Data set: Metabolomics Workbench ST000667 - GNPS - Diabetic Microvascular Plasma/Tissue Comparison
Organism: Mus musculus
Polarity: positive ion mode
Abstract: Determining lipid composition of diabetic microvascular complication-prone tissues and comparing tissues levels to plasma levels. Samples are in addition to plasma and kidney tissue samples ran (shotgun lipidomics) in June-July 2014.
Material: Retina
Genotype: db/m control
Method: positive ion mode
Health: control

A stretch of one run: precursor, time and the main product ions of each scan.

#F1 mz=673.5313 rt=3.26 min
315.2276 11
329.2406 999
329.2738 16
367.2802 212
389.2613 89
613.2562 37
613.5079 30
631.4911 60
673.5341 636

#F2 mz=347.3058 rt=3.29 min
59.0615 188
109.1008 256
195.0311 342
279.1006 102
329.2927 999

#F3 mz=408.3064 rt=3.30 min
59.0637 17
81.0201 145
94.0281 76
108.0431 20
136.0743 50
149.0235 86
150.0874 62
151.0977 50
164.1024 48
178.1222 82
192.1365 70
195.0341 21
206.1494 111
220.1679 142
221.1745 684
222.1819 42
236.1633 18
248.1616 66
249.1724 18
249.2014 32
249.2140 28
250.1774 999
266.1716 188
278.2062 32
294.1662 43
334.3093 23
362.3029 128
408.3073 459

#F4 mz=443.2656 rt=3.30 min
98.9760 15
257.0050 17
309.2077 267
323.2256 999
323.2512 19
323.3684 19
324.2383 74
327.2185 79
339.0102 29
341.2374 479
345.2412 29
359.2506 59
383.2346 168
383.2563 106
383.2943 10
401.2415 41
401.2694 10
408.2599 10
443.2651 427

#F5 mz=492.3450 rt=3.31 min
105.0755 24
119.0513 64
163.1146 192
175.1120 112
195.0370 25
213.0772 26
213.0891 107
251.0458 148
269.1510 452
307.1120 354
325.2161 999
363.1723 742
369.0068 34
372.2523 23
397.0695 88
419.2383 461
432.2817 49
457.1803 38
457.3643 13
475.2007 64
475.2938 890
475.3346 19
492.3427 882

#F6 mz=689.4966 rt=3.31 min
345.2255 34
405.2300 80
405.2585 25
423.2349 76
629.1541 15
629.4789 999
629.5195 31
647.4687 157
689.4966 256

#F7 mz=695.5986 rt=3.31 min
217.0187 655
329.2456 117
350.3104 66
351.3066 999
411.0426 820
411.0711 48
411.2382 119
575.2910 85
580.5150 156
580.5345 42
580.5574 71
635.1829 237
635.3543 355
635.4818 30
635.5269 104
695.5954 299

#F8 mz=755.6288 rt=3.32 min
217.0173 124
329.2376 15
337.3336 8
409.3372 36
411.0448 305
411.2517 181
471.2733 87
695.4954 70
695.5153 98
711.4998 24
738.6329 84
755.6310 999

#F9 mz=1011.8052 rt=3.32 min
441.9911 77
443.2648 77
667.5143 999
727.3892 99
951.7089 151
951.7397 38
951.7789 113
951.8138 38
1011.8047 328

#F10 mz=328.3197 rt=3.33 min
57.0716 74
62.0631 284
133.0856 264
195.0404 69
230.2451 50
270.2442 215
275.2015 407
328.3178 999

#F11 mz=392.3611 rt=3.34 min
59.0628 999
71.0866 17
99.0438 14
123.1145 121
148.1216 34
149.0270 158
150.0279 68
160.1219 26
176.1726 27
195.0332 19
198.0455 78
204.1897 64
204.1994 79
205.2024 49
234.2043 494
271.9428 137
284.1523 12
288.0027 35
289.9472 47
351.2834 58
351.3047 165
392.3670 322

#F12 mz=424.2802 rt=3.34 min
89.0586 15
96.9927 64
109.9994 25
133.0879 36
149.0235 63
187.1643 11
208.1077 45
230.2452 59
237.1471 388
239.1465 498
266.1441 25
282.1432 39
323.2249 999
341.2346 300
341.2506 96
359.2392 15
364.2466 59
383.2439 15
383.2555 46
401.2617 47
407.3379 79
424.2847 572

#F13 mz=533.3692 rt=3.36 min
59.0618 324
104.9946 235
231.1626 87
237.0869 177
326.9593 208
339.2778 317
339.2921 106
339.8825 212
390.9735 227
429.2470 238
441.9820 121
472.9669 999
474.9837 250
516.3802 391

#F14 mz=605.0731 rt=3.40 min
217.0155 999
374.8514 39
411.0410 910
442.9926 43
560.9822 48

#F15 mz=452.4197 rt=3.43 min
57.0706 17
59.0638 428
59.0729 164
89.0617 198
133.0829 72
133.0915 51
151.0930 16
159.1152 34
177.1121 53
239.1508 999
262.0511 22
393.2986 239
417.3288 73
435.3032 56
435.3164 84
435.3699 418
435.4077 84
452.4222 910

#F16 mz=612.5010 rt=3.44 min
89.0614 19
141.1652 8
177.1144 33
281.0477 23
457.0088 44
487.0598 327
505.0799 15
595.4752 566
612.4993 999

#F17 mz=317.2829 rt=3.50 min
81.0705 54
93.0751 19
98.9756 59
113.9582 64
128.9598 113
134.1075 23
135.1196 92
136.9320 210
149.1297 49
196.9193 372
196.9352 102
214.9557 78
256.9657 999
257.0125 213
274.8996 66
274.9730 500
282.1741 100
282.2512 134
298.9608 241
299.2774 138
317.2828 472

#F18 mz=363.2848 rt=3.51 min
57.0704 7
59.0626 13
62.9847 13
112.9218 18
117.0784 14
133.1002 10
139.0047 10
149.0228 204
169.1344 11
172.9458 11
195.0360 17
198.9797 45
214.9312 18
232.9959 19
240.9104 32
240.9861 26
242.9789 32
251.1271 64
258.9182 27
259.0317 33
260.9966 52
263.1067 27
275.0798 14
280.9604 28
327.2669 23
328.2225 23
328.2903 45
363.2887 999

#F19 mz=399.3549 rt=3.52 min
57.0769 63
59.0630 999
98.9844 62
101.0966 13
101.1025 35
123.1166 175
171.1197 30
174.9429 53
180.9807 20
195.0380 32
199.0726 259
214.9567 97
234.9604 35
256.9671 310
274.9792 25
278.9803 38
279.0640 25
299.1619 629
318.9147 27
322.3389 27
338.9231 111
338.9655 774
356.9886 85
364.3491 57
381.3116 59
399.3513 893

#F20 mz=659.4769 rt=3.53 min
85.1058 29
89.0612 59
117.0920 45
177.1132 70
341.3607 19
516.3051 95
598.8524 102
650.9583 151
659.4774 999

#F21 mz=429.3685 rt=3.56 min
59.0631 999
59.0870 15
116.9714 21
157.0187 24
195.0301 81
242.9307 40
262.8888 42
281.0214 43
302.9632 22
309.0450 34
368.9247 12
371.0531 181
383.3438 50
429.3652 570

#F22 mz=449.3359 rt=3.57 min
59.0630 999
59.0734 134
116.9676 120
128.9518 189
180.9538 64
195.0363 354
196.9582 100
238.9462 184
238.9797 37
240.9572 148
244.8703 74
322.9593 171
325.0081 343
328.9228 129
385.0113 140
388.9745 235
404.9622 239
449.3350 412

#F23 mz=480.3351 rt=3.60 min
59.0649 25
89.0619 52
127.0820 20
133.0837 26
177.1124 33
195.0361 26
195.1218 20
207.0320 32
223.0630 107
225.0462 27
239.1512 71
258.1264 46
280.1921 56
281.0502 144
281.2019 47
286.3153 30
297.0815 42
331.9492 26
355.0692 56
417.9709 29
422.2517 90
450.2911 46
451.2885 90
451.3324 23
463.1335 42
463.3947 367
463.4130 91
480.3350 999

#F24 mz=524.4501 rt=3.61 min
59.0627 42
87.0477 10
89.0617 64
133.0912 44
195.0366 45
283.0352 18
283.1634 18
334.9516 40
339.0911 80
404.0020 65
451.2244 253
464.2335 47
464.2760 93
489.3782 24
489.3880 144
507.4251 690
524.4469 999

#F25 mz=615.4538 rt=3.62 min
89.0649 63
97.1067 27
133.0856 79
133.0941 16
161.1217 26
195.0382 26
421.2275 74
435.1913 57
450.9922 29
555.2574 64
606.9416 55
615.4567 999

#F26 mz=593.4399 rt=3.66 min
59.0625 31
71.0881 12
89.0609 62
116.9678 32
133.0867 76
134.9783 13
177.1132 44
195.0362 322
195.0600 10
217.0228 11
221.1375 11
253.0941 47
253.2875 23
265.1648 24
284.2925 19
354.9054 21
355.0024 14
355.7953 28
356.8236 28
472.9665 64
472.9926 16
476.2948 16
531.1924 8
533.3007 34
533.3284 8
535.3581 68
584.9269 328
593.4436 999

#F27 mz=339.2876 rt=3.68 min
57.0713 26
59.0637 26
95.0885 33
98.9757 272
114.9604 38
116.9845 39
121.1032 26
158.9965 343
177.0068 129
177.1609 35
219.0168 193
219.0551 128
227.0789 25
237.0280 26
237.2218 40
251.2366 999
253.0158 26
256.9434 37
256.9680 107
274.9786 38
278.9211 54
279.0520 27
279.0767 33
279.2313 936
279.2597 27
297.2361 39
322.3107 23
339.2865 342

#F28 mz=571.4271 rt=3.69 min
59.0625 45
73.0319 15
89.0588 48
128.9493 20
131.0694 13
133.0843 85
134.0919 13
161.1189 29
177.1121 41
195.0353 89
217.0171 34
265.1639 19
371.2220 11
372.2271 59
377.1927 34
390.9649 158
401.1956 12
446.0053 12
451.0161 25
511.2208 39
527.2232 53
554.3965 27
562.9164 238
571.4335 999

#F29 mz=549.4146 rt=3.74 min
89.0606 55
128.9530 47
133.0876 72
177.1111 66
195.0377 73
237.0859 52
278.9095 25
322.9054 27
322.9402 22
335.1095 32
341.3363 51
406.2489 33
413.2683 30
414.7704 30
420.2681 20
427.0276 21
444.9386 34
445.2166 47
476.3535 22
486.9867 22
488.9820 55
489.2500 36
489.2744 25
507.2805 34
516.1144 23
540.9010 220
547.3116 23
549.4139 999

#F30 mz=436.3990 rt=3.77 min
57.0725 19
59.0626 25
71.0845 33
85.1006 36
89.0617 61
127.1090 33
149.0212 124
195.1238 90
207.9845 11
242.1904 80
271.9730 49
289.9855 25
315.9893 141
376.0015 71
376.0138 71
401.2890 44
401.3088 111
419.3709 999
436.3929 377

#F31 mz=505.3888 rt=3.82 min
57.0749 54
59.0630 74
59.0729 28
89.0600 79
104.9988 62
125.1349 40
133.0851 94
177.1119 64
195.0353 101
199.1268 42
217.0189 88
312.9716 42
338.9371 22
339.0294 44
362.9264 69
391.3333 95
487.0113 53
496.8845 529
505.3849 999

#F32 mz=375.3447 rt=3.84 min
57.0758 46
59.0648 78
128.9534 46
194.9129 113
195.0321 85
195.0557 85
214.1921 59
217.0127 208
222.7875 90
222.8929 90
227.1705 152
256.9581 65
256.9751 259
291.2113 34
314.9908 999
332.9901 37
375.3425 157

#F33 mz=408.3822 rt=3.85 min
57.0719 33
67.0568 22
71.0871 36
83.0851 33
113.1332 32
121.0328 58
121.1066 20
133.0986 49
149.0236 999
167.0352 136
177.1094 24
195.0367 55
195.1191 109
195.1294 32
261.1501 27
279.1559 103
345.3525 67
355.3363 26
363.3528 72
373.3017 19
373.3493 122
390.0976 36
390.3707 42
391.1911 18
391.2827 498
391.3158 55
391.3533 803
408.3824 875

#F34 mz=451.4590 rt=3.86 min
57.0747 12
58.0687 16
59.0640 120
84.0838 16
123.1186 52
151.0949 68
152.0940 6
195.0340 7
312.3242 9
331.0152 28
347.3140 100
348.3122 123
348.3293 61
378.3710 20
390.9818 21
434.3805 206
451.4621 999

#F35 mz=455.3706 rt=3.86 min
59.0627 57
123.1207 25
232.9805 113
250.9917 12
261.1096 24
261.1256 24
293.0155 38
353.0560 28
395.0611 59
414.2675 106
419.2256 15
455.3654 999

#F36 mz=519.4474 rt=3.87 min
85.0739 158
101.0695 172
123.1131 190
195.0407 259
238.0984 132
280.2215 72
358.3069 999
380.3034 334
405.3420 86
414.9974 523
446.3551 934
446.3765 754
446.4093 181
459.0105 275
459.0664 367
502.4112 480

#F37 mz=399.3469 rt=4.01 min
55.0596 42
57.0729 99
57.0808 29
59.0629 291
98.9890 38
101.1006 95
123.1176 101
129.0618 81
148.9075 23
174.9411 25
199.0724 472
199.0936 53
199.8997 53
214.9505 139
217.0176 42
235.0030 58
243.0975 59
256.9666 374
279.0225 47
279.0567 79
297.0540 49
299.1616 911
310.8293 50
338.9626 659
356.9775 54
364.3277 54
381.3149 265
399.3445 999

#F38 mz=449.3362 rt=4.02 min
59.0634 999
116.9700 20
178.9576 74
195.0320 26
238.9531 332
300.9525 266
301.0064 64
326.9220 33
326.9896 67
344.9444 456
386.8837 60
387.0830 109
407.2463 149

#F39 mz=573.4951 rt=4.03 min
123.1187 45
195.0370 83
237.0850 40
379.2965 25
405.3574 65
413.2564 20
450.9559 14
500.4008 144
511.1812 7
571.6417 67
573.4951 999

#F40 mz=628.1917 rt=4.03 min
73.0492 27
149.0444 22
207.0304 37
223.0642 244
225.0421 44
241.0725 30
250.9670 10
265.0247 14
267.0006 163
268.9775 33
281.0525 159
285.0094 52
297.0807 88
299.0614 58
315.0899 10
339.0363 15
341.0141 147
355.0695 903
359.0236 24
371.1008 999
373.0836 11
389.1143 21
429.0895 142
445.1179 301
593.1563 90
611.1690 69
628.1921 590

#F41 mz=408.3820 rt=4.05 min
57.0748 26
71.0891 39
81.0696 23
83.0870 10
95.0901 20
97.1008 10
107.0859 22
109.1011 12
113.1340 32
121.0312 17
121.1090 12
135.1190 17
149.0230 999
167.0348 157
195.0368 28
195.1207 22
261.1475 33
279.1603 92
345.3601 23
363.3676 16
373.2627 14
373.3430 24
390.0318 10
390.3552 10
391.2822 430
391.3549 527
408.3813 469

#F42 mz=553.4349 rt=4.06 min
59.0623 984
59.0698 261
195.0310 316
217.0207 999

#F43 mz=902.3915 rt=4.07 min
571.1619 12
649.2079 46
689.2385 55
729.2692 18
767.2841 134
807.3152 112
882.5165 25
885.3592 999
886.6141 11
886.8867 13
887.0532 11
887.3095 38
902.3863 101

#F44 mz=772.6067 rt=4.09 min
133.0842 22
177.1093 24
184.0723 107
221.1361 13
239.1702 8
385.3690 5
755.5892 133
772.6088 999

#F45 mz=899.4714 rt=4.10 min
503.4688 35
886.3259 161
887.3682 92
888.3628 69
891.3715 999
891.4242 127
892.3782 92
893.3987 93

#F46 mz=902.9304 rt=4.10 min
571.1626 13
649.2084 43
689.2397 52
729.2722 16
767.2859 133
768.2892 30
807.3174 98
808.3216 23
882.5139 13
885.3614 999
886.3650 528

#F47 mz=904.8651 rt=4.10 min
650.2120 12
651.2125 16
689.2394 10
690.2424 16
691.2440 23
767.2840 17
768.2891 27
769.2925 70
807.3176 13
808.3185 18
809.3246 59
885.3643 136
886.3641 67
887.3704 999
888.3736 46
889.3796 18
904.8705 26

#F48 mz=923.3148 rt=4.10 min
59.0634 9
572.1524 8
650.2128 30
657.2361 15
689.2402 51
767.2830 73
768.2937 34
769.3028 27
807.3243 48
809.3196 52
885.3597 803
886.3609 186
886.4008 32
887.3484 34
887.3763 56
902.3906 68
902.4404 20
903.3776 23
907.3309 35
907.3609 19
923.3201 999

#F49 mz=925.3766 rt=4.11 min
695.5181 24
759.7324 50
885.3762 94
886.3619 107
887.3582 76
887.4103 36
888.3812 67
889.3711 85
904.3790 18
904.8320 108
904.8612 18
907.3470 999
908.3474 36

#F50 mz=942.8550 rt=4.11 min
59.0641 32
552.4077 173
767.2831 23
885.3528 227
885.3811 147
885.4147 25
904.3398 999
904.8600 37
907.3268 17
934.3455 42
942.8645 579

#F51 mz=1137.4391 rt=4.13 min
59.0638 23
195.0364 107
253.0892 312
886.3595 13
909.3450 12
943.4177 999
1079.3995 39
1137.4456 298
